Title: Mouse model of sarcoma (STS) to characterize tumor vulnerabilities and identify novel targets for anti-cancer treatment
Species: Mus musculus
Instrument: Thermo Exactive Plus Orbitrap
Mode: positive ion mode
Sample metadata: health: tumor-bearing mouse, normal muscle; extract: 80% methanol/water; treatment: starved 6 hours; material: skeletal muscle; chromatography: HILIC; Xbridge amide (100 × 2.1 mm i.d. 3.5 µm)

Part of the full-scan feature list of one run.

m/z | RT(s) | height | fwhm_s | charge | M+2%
134.060 | 92 | 7.7e5 | 10 | 1 | -
385.274 | 95 | 6.0e5 | 14 | 1 | -
299.259 | 102 | 6.0e5 | 5 | 1 | -
295.227 | 102 | 5.7e5 | 6 | 1 | -
421.318 | 103 | 2.3e6 | 12 | - | -
279.232 | 103 | 1.8e6 | 6 | 1 | -
288.106 | 103 | 1.4e6 | 8 | 1 | -
316.137 | 103 | 6.0e5 | 8 | 1 | -
277.217 | 103 | 5.4e5 | 7 | 1 | -
393.286 | 106 | 3.2e7 | 11 | 1 | 3
376.260 | 106 | 1.6e7 | 10 | 1 | 3
206.067 | 106 | 2.8e6 | 8 | 1 | 9
215.158 | 106 | 1.8e6 | 9 | 1 | 5
272.201 | 106 | 1.3e6 | 9 | 1 | -
149.024 | 106 | 9.4e5 | 11 | 1 | -
246.098 | 106 | 6.4e5 | 9 | 1 | 9
768.539 | 106 | 6.2e5 | 8 | 1 | 14
414.216 | 106 | 5.8e5 | 11 | 1 | 8
307.217 | 106 | 5.5e5 | 9 | 1 | -
387.181 | 107 | 2.8e7 | 7 | 1 | 3
187.127 | 107 | 1.5e7 | 8 | 1 | 4
404.207 | 107 | 1.4e7 | 7 | 1 | 7
300.160 | 107 | 7.7e6 | 9 | 1 | 2
432.238 | 107 | 4.1e6 | 16 | 1 | 4
105.070 | 107 | 3.4e6 | 7 | 1 | -
267.123 | 107 | 2.9e6 | 7 | 1 | -
232.170 | 107 | 1.9e6 | 8 | 1 | -
347.249 | 107 | 1.7e6 | 11 | 1 | -
121.065 | 107 | 1.5e6 | 7 | 1 | -
116.053 | 107 | 9.3e5 | 9 | - | -
119.049 | 107 | 7.5e5 | 8 | 1 | -
167.994 | 107 | 6.5e5 | 8 | - | -
369.170 | 107 | 6.5e5 | 8 | 1 | -
91.054 | 107 | 6.0e5 | 16 | - | -
422.321 | 107 | 5.8e5 | 11 | - | -
348.290 | 107 | 5.5e5 | 9 | 1 | -
218.067 | 107 | 5.0e5 | 8 | - | -
174.128 | 108 | 1.9e7 | 12 | 1 | 1
331.217 | 108 | 1.3e7 | 9 | 1 | 3
225.196 | 108 | 7.3e6 | 8 | 1 | -
